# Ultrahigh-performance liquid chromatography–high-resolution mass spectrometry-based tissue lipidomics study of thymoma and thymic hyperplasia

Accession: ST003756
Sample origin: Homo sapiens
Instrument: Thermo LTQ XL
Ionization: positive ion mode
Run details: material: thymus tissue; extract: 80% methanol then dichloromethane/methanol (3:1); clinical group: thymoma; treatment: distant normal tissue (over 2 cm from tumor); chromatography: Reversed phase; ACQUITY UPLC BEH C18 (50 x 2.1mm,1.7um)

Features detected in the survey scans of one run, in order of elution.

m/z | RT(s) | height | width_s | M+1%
149.128 | 10 | 3.0e3 | 18 | -
196.841 | 24 | 5.0e3 | 7 | -
331.339 | 24 | 4.2e3 | 28 | -
517.427 | 25 | 3.0e3 | 12 | -
451.177 | 29 | 3.6e4 | 6 | 45
550.202 | 29 | 9.6e3 | 6 | -
429.170 | 29 | 9.6e3 | 4 | 49
400.168 | 30 | 6.7e4 | 4 | 44
354.646 | 30 | 3.8e4 | 4 | 44
405.656 | 30 | 1.9e4 | 6 | -
533.199 | 30 | 1.6e4 | 7 | -
526.202 | 30 | 1.3e4 | 7 | 77
445.688 | 30 | 1.0e4 | 6 | -
563.219 | 30 | 9.9e3 | 4 | -
379.247 | 30 | 7.5e3 | 4 | -
527.208 | 31 | 3.7e4 | 7 | 89
608.382 | 31 | 1.9e4 | 6 | -
194.138 | 31 | 1.4e4 | 5 | -
652.408 | 31 | 1.3e4 | 6 | -
532.698 | 31 | 1.3e4 | 9 | -
497.692 | 31 | 1.3e4 | 4 | -
563.720 | 31 | 1.2e4 | 5 | -
578.218 | 31 | 1.2e4 | 8 | 63
520.330 | 32 | 5.7e4 | 6 | 17
126.021 | 32 | 5.6e4 | 5 | -
162.149 | 32 | 5.0e4 | 6 | -
564.357 | 32 | 3.3e4 | 8 | -
120.101 | 32 | 2.8e4 | 4 | -
336.122 | 32 | 2.1e4 | 6 | -
127.072 | 32 | 2.1e4 | 5 | -
144.102 | 32 | 1.5e4 | 5 | -
198.726 | 32 | 1.4e4 | 7 | -
496.697 | 32 | 1.2e4 | 7 | 97
126.127 | 32 | 1.1e4 | 4 | -
328.232 | 32 | 1.0e4 | 6 | -
269.088 | 32 | 9.0e3 | 4 | -
579.729 | 32 | 8.7e3 | 5 | -
680.421 | 32 | 6.3e3 | 8 | -
519.702 | 32 | 6.1e3 | 4 | -
129.102 | 32 | 5.8e3 | 6 | -
349.182 | 32 | 6.9e4 | 4 | -
239.149 | 32 | 5.9e4 | 6 | -
195.122 | 32 | 5.9e4 | 5 | -
302.280 | 32 | 5.7e4 | 5 | -
217.105 | 32 | 3.5e4 | 4 | -
393.208 | 32 | 3.3e4 | 5 | -
136.061 | 32 | 3.3e4 | 4 | -
277.104 | 32 | 3.0e4 | 5 | -
212.149 | 32 | 2.8e4 | 5 | -
284.206 | 32 | 2.7e4 | 6 | -
376.331 | 32 | 2.3e4 | 4 | -
240.180 | 32 | 2.1e4 | 5 | -
453.207 | 32 | 2.1e4 | 6 | -
175.123 | 32 | 2.0e4 | 5 | -
437.233 | 32 | 1.8e4 | 4 | -
556.210 | 32 | 1.8e4 | 5 | -
283.175 | 32 | 1.6e4 | 6 | -
133.097 | 32 | 1.5e4 | 5 | -
580.233 | 32 | 1.5e4 | 5 | -
199.990 | 32 | 1.5e4 | 5 | -
331.274 | 32 | 1.4e4 | 4 | -
604.388 | 32 | 1.1e4 | 5 | -
258.110 | 32 | 1.0e4 | 7 | -
481.259 | 32 | 9.3e3 | 4 | -
724.449 | 32 | 8.9e3 | 4 | -
143.048 | 32 | 8.8e3 | 6 | -
511.326 | 32 | 6.5e3 | 6 | -
365.156 | 33 | 5.4e4 | 5 | -
259.238 | 33 | 4.0e4 | 5 | -
321.130 | 33 | 3.9e4 | 6 | -
409.182 | 33 | 3.6e4 | 6 | -
289.248 | 33 | 3.3e4 | 4 | -
215.126 | 33 | 3.3e4 | 4 | -
633.236 | 33 | 2.5e4 | 11 | 51
542.195 | 33 | 2.5e4 | 6 | -
533.706 | 33 | 2.4e4 | 7 | 62
175.001 | 33 | 2.4e4 | 3 | -
198.731 | 33 | 2.4e4 | 7 | -
279.204 | 33 | 2.1e4 | 4 | -
159.027 | 33 | 2.1e4 | 3 | -
432.287 | 33 | 1.8e4 | 10 | -
148.060 | 33 | 1.7e4 | 11 | -
172.133 | 33 | 1.6e4 | 5 | -
147.076 | 33 | 1.6e4 | 6 | -
350.289 | 33 | 1.5e4 | 5 | -
363.159 | 33 | 1.5e4 | 4 | -
509.194 | 33 | 1.5e4 | 4 | -
550.274 | 33 | 1.4e4 | 8 | -
232.191 | 33 | 1.3e4 | 5 | -
120.065 | 33 | 1.2e4 | 7 | -
210.170 | 33 | 1.2e4 | 5 | -
592.369 | 33 | 1.1e4 | 6 | -
106.049 | 33 | 9.3e3 | 5 | -
146.117 | 33 | 9.0e3 | 5 | -
504.318 | 33 | 8.2e3 | 7 | -
490.701 | 33 | 8.0e3 | 6 | -
228.159 | 33 | 7.9e3 | 5 | -
202.216 | 34 | 6.2e4 | 5 | -
284.269 | 34 | 5.4e4 | 5 | -
230.175 | 34 | 5.0e4 | 5 | -
